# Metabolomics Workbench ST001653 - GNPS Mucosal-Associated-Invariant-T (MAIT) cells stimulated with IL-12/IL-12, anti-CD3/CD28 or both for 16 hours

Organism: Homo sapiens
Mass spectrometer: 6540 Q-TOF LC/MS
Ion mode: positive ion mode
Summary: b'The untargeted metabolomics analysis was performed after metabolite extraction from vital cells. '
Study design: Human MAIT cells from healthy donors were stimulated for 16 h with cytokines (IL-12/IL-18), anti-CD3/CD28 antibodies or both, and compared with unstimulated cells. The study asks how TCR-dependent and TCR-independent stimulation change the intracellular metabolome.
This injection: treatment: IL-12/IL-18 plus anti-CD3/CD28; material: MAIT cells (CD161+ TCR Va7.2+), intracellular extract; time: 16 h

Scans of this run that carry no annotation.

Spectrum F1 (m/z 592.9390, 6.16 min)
136.062 (6%)
150.096 (13%)
252.305 (11%)
320.818 (27%)
366.961 (5%)
367.073 (58%)
367.152 (8%)
410.930 (28%)
410.971 (8%)
426.876 (5%)
441.196 (55%)
441.252 (5%)
446.169 (5%)
516.789 (26%)
517.168 (11%)
530.645 (20%)
534.438 (100%)
534.540 (4%)
534.888 (9%)
575.805 (10%)
577.181 (4%)
577.688 (13%)
579.682 (10%)

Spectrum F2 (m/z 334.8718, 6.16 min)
136.059 (100%)
186.068 (33%)
196.225 (14%)
258.835 (3%)
287.247 (14%)
291.239 (4%)
299.917 (17%)

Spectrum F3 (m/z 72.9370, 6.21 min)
61.510 (100%)
61.532 (8%)
61.543 (4%)

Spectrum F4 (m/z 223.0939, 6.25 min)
93.070 (92%)
121.064 (45%)
122.967 (59%)
122.996 (6%)
133.910 (100%)
133.968 (5%)
133.997 (6%)
137.961 (67%)
137.999 (6%)
138.964 (49%)
139.007 (5%)
157.987 (20%)
174.076 (23%)
186.839 (50%)
210.966 (4%)
214.819 (8%)
216.824 (53%)

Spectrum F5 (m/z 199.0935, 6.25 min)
81.069 (59%)
81.111 (2%)
85.064 (68%)
85.102 (3%)
96.938 (22%)
102.090 (100%)
115.977 (53%)
140.957 (61%)
150.964 (21%)
150.995 (4%)
154.030 (100%)
154.083 (3%)

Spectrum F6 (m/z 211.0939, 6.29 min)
80.048 (100%)
80.094 (5%)
94.941 (13%)
120.952 (19%)
124.956 (42%)
165.988 (30%)
166.010 (7%)
186.924 (14%)
192.888 (45%)
192.916 (8%)
194.908 (23%)
194.980 (2%)

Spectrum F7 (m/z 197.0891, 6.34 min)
69.085 (4%)
72.939 (41%)
85.944 (27%)
85.970 (4%)
86.084 (12%)
96.960 (75%)
112.956 (65%)
113.017 (7%)
120.954 (90%)
120.998 (4%)
138.918 (49%)
144.141 (9%)
150.964 (26%)
152.904 (100%)
152.938 (10%)

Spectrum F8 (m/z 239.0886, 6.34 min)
73.027 (95%)
73.072 (4%)
84.959 (71%)
84.986 (7%)
97.967 (62%)
98.017 (3%)
136.074 (38%)
136.113 (3%)
137.884 (93%)
137.915 (9%)
138.983 (98%)
139.016 (8%)
156.993 (100%)
157.040 (3%)
157.063 (4%)
158.067 (53%)
158.097 (6%)
172.862 (23%)
186.856 (10%)
196.879 (11%)
215.094 (6%)

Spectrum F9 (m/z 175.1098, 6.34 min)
70.063 (67%)
70.100 (3%)
88.981 (4%)
92.899 (100%)
93.062 (7%)
107.049 (44%)
115.032 (22%)
115.061 (2%)
118.921 (16%)
118.943 (2%)
120.954 (31%)
120.979 (6%)
134.892 (13%)
134.916 (2%)
134.968 (17%)
149.021 (14%)

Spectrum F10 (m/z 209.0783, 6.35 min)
82.983 (100%)
120.952 (96%)
121.001 (5%)
122.965 (47%)
127.953 (13%)
138.964 (78%)
166.060 (25%)
205.106 (10%)

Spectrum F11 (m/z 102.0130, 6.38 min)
60.986 (100%)
61.031 (3%)
62.980 (11%)
62.990 (13%)
63.072 (2%)

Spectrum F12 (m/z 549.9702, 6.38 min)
136.061 (100%)
136.883 (2%)
243.015 (5%)
298.928 (11%)
328.075 (4%)
442.679 (6%)
449.799 (3%)
471.942 (7%)
472.048 (5%)
531.961 (19%)

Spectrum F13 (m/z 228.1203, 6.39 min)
70.064 (3%)
71.950 (100%)
71.987 (6%)
71.999 (4%)
84.959 (44%)
112.896 (44%)
112.929 (4%)
113.008 (92%)
113.062 (4%)
114.126 (24%)
125.044 (61%)
125.079 (4%)
141.959 (29%)
144.915 (29%)
152.878 (7%)
156.889 (84%)
162.924 (43%)
162.955 (4%)
182.934 (66%)
192.056 (3%)
208.023 (25%)
212.129 (29%)
214.828 (36%)
228.120 (52%)

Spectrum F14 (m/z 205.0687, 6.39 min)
131.923 (13%)
132.885 (35%)
144.913 (38%)
164.948 (100%)
164.988 (7%)
165.003 (5%)

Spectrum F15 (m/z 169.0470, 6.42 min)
71.931 (29%)
71.955 (3%)
83.013 (23%)
86.962 (39%)
86.992 (3%)
87.028 (2%)
87.071 (12%)
88.908 (100%)
89.075 (7%)
90.901 (3%)
96.066 (51%)
96.106 (2%)
96.124 (3%)
96.936 (82%)
104.956 (42%)
120.954 (18%)
123.967 (40%)
123.997 (6%)
124.016 (2%)
130.963 (13%)
138.963 (17%)
160.952 (14%)
160.964 (8%)

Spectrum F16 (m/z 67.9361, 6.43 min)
62.484 (100%)
62.511 (7%)
62.524 (5%)
65.942 (11%)

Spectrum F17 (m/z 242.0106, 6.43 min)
72.899 (9%)
74.931 (36%)
97.063 (31%)
97.972 (9%)
112.988 (9%)
116.945 (5%)
125.969 (3%)
126.985 (30%)
127.023 (2%)
129.962 (27%)
129.990 (4%)
138.983 (100%)
139.045 (3%)
139.078 (3%)
139.180 (4%)
140.997 (4%)
142.123 (16%)
150.129 (3%)
153.022 (50%)
153.093 (4%)
160.903 (2%)
180.011 (48%)
180.066 (4%)
184.167 (14%)
186.030 (7%)
193.130 (4%)
196.914 (38%)
200.982 (16%)
208.926 (19%)
235.033 (3%)

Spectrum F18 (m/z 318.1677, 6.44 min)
84.046 (27%)
86.095 (100%)
131.842 (10%)
136.059 (38%)
148.060 (29%)
193.845 (2%)
205.995 (22%)
207.019 (9%)
207.266 (2%)
217.854 (40%)
226.930 (33%)
241.786 (12%)
276.787 (11%)
278.785 (5%)
285.769 (5%)

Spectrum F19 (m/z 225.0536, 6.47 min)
74.060 (41%)
90.900 (37%)
107.993 (57%)
110.976 (67%)
123.010 (39%)
149.906 (64%)
150.911 (31%)
150.923 (16%)
154.142 (51%)
154.165 (8%)
159.864 (100%)
159.917 (5%)
166.999 (75%)
185.010 (24%)
185.096 (6%)
185.200 (13%)
192.877 (75%)
192.916 (6%)
192.950 (3%)
205.066 (3%)
207.935 (4%)

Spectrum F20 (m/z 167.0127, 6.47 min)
69.069 (11%)
81.951 (5%)
84.028 (11%)
84.960 (100%)
85.962 (9%)
126.997 (8%)
138.964 (6%)
141.075 (3%)

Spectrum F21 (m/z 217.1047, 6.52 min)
60.081 (68%)
68.901 (2%)
83.048 (32%)
108.898 (9%)
109.999 (37%)
111.043 (4%)
117.943 (4%)
118.921 (87%)
118.951 (7%)
129.881 (49%)
129.912 (5%)
136.867 (4%)
136.929 (100%)
136.963 (6%)
136.995 (16%)
180.234 (15%)
181.052 (27%)
199.898 (21%)
200.930 (45%)
217.104 (51%)

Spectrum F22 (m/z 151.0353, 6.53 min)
64.927 (32%)
66.017 (68%)
67.020 (21%)
67.054 (39%)
67.081 (4%)
68.933 (20%)
68.981 (100%)
69.016 (4%)
84.938 (34%)
93.973 (21%)
93.998 (3%)
98.095 (9%)
106.027 (32%)
122.967 (7%)

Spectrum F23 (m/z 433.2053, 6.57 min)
80.946 (40%)
103.025 (18%)
136.062 (63%)
203.052 (7%)
221.261 (8%)
257.907 (37%)
264.062 (19%)
272.178 (20%)
283.843 (17%)
312.688 (22%)
344.889 (11%)
349.768 (100%)
349.816 (11%)
378.085 (8%)
378.839 (54%)
393.944 (16%)

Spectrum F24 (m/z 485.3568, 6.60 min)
67.054 (7%)
131.926 (2%)
136.058 (4%)
136.131 (2%)
167.161 (5%)
169.094 (6%)
184.170 (81%)
185.174 (10%)
220.999 (5%)
228.910 (3%)
245.145 (2%)
385.271 (4%)
394.310 (8%)
485.359 (100%)

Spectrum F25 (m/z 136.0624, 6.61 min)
72.935 (4%)
81.060 (40%)
82.058 (7%)
82.938 (37%)
93.045 (24%)
119.033 (100%)
119.063 (9%)
120.948 (40%)
136.060 (98%)

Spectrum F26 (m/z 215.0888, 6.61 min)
83.048 (100%)
105.084 (29%)
105.105 (3%)
129.101 (12%)
135.009 (12%)
140.915 (54%)
143.011 (9%)
143.035 (3%)
145.921 (4%)
156.069 (40%)
179.001 (43%)
181.917 (64%)
181.972 (5%)
198.934 (19%)
199.180 (14%)
210.022 (4%)

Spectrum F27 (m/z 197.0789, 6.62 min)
74.931 (90%)
90.065 (48%)
108.962 (29%)
111.116 (98%)
117.107 (14%)
137.020 (29%)
138.962 (56%)
155.080 (100%)
155.140 (4%)
158.871 (12%)
162.126 (26%)

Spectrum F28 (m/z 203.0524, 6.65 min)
96.120 (2%)
96.960 (82%)
97.003 (3%)
102.056 (56%)
104.958 (50%)
116.926 (14%)
150.916 (100%)
150.969 (6%)
151.961 (6%)
152.977 (17%)

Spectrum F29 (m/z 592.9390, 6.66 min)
97.027 (100%)
97.114 (7%)
136.058 (58%)
153.024 (8%)
225.954 (7%)
225.966 (7%)
303.003 (94%)
303.085 (5%)
369.917 (5%)
403.418 (12%)
412.800 (14%)
475.887 (57%)
475.957 (3%)
482.817 (10%)
493.289 (80%)
493.419 (3%)
504.724 (63%)
504.821 (3%)
506.572 (6%)
508.584 (55%)
524.086 (18%)
524.171 (10%)
529.393 (7%)
537.352 (21%)
537.380 (20%)
537.411 (7%)
551.096 (65%)
558.100 (17%)
560.909 (31%)
561.926 (20%)

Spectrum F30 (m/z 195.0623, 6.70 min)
120.953 (60%)
120.982 (9%)
121.017 (4%)
132.902 (33%)
138.054 (100%)
138.105 (4%)
138.959 (26%)
142.056 (14%)
153.019 (10%)
156.956 (63%)
170.913 (83%)
170.956 (6%)
170.968 (8%)

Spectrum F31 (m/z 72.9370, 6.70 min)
62.385 (81%)
62.394 (26%)
63.603 (100%)

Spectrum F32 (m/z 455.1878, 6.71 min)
121.053 (6%)
188.917 (28%)
216.860 (3%)
254.760 (16%)
285.058 (4%)
285.088 (12%)
300.143 (2%)
340.117 (8%)
351.301 (6%)
352.832 (23%)
385.836 (13%)
390.085 (2%)
398.742 (4%)
399.777 (7%)
400.132 (13%)
419.866 (24%)
445.065 (5%)
455.188 (100%)

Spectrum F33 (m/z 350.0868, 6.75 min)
84.958 (53%)
84.983 (5%)
150.005 (36%)
151.935 (27%)
160.930 (31%)
171.872 (79%)
190.069 (100%)
190.123 (5%)
235.864 (37%)
237.167 (27%)
251.124 (12%)
252.211 (23%)
259.167 (25%)
266.832 (70%)
282.222 (7%)
293.822 (17%)
314.090 (18%)
332.922 (55%)
335.267 (95%)

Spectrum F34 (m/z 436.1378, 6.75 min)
136.006 (61%)
136.033 (13%)
136.055 (4%)
327.123 (7%)
331.835 (77%)
331.884 (7%)
345.776 (53%)
345.825 (9%)
357.189 (100%)
357.255 (5%)
357.301 (4%)
358.735 (14%)
361.794 (30%)
363.723 (10%)
367.799 (25%)
372.704 (65%)
372.746 (13%)
385.761 (12%)
413.415 (3%)
427.891 (9%)

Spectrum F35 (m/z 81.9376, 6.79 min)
81.936 (100%)
81.970 (4%)

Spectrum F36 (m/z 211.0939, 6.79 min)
96.959 (52%)
101.937 (20%)
126.990 (18%)
130.993 (5%)
131.926 (8%)
142.926 (73%)
142.965 (9%)
147.034 (64%)
151.900 (65%)
152.977 (19%)
154.982 (45%)
155.013 (8%)
176.978 (100%)
177.017 (10%)
194.907 (54%)

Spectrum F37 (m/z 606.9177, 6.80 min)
95.080 (13%)
152.054 (27%)
186.153 (13%)
190.800 (13%)
275.246 (18%)
296.018 (9%)
298.889 (57%)
371.137 (13%)
408.141 (6%)
415.813 (15%)
417.670 (13%)
418.937 (14%)
429.745 (36%)
429.784 (8%)
430.293 (16%)
438.898 (75%)
447.891 (27%)
448.686 (25%)
467.397 (41%)
476.715 (32%)
480.735 (15%)
491.991 (8%)
495.470 (6%)
514.706 (100%)
516.217 (33%)
530.610 (18%)
531.179 (19%)
531.261 (22%)
545.638 (78%)
545.743 (71%)
551.191 (74%)
551.274 (6%)
551.324 (6%)
562.234 (23%)
562.810 (39%)
562.870 (5%)

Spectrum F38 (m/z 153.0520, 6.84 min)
67.014 (5%)
67.054 (34%)
67.943 (21%)
68.931 (41%)
69.103 (5%)
84.936 (100%)
84.973 (5%)
104.957 (91%)
122.967 (11%)
123.055 (14%)
147.068 (9%)

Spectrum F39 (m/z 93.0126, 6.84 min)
60.987 (100%)
61.025 (4%)
77.042 (77%)
77.078 (3%)

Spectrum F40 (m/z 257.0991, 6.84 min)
71.085 (62%)
102.050 (10%)
106.931 (11%)
129.881 (25%)
172.862 (100%)
189.858 (76%)
189.903 (10%)
191.836 (30%)
198.931 (38%)
199.927 (22%)
216.941 (28%)
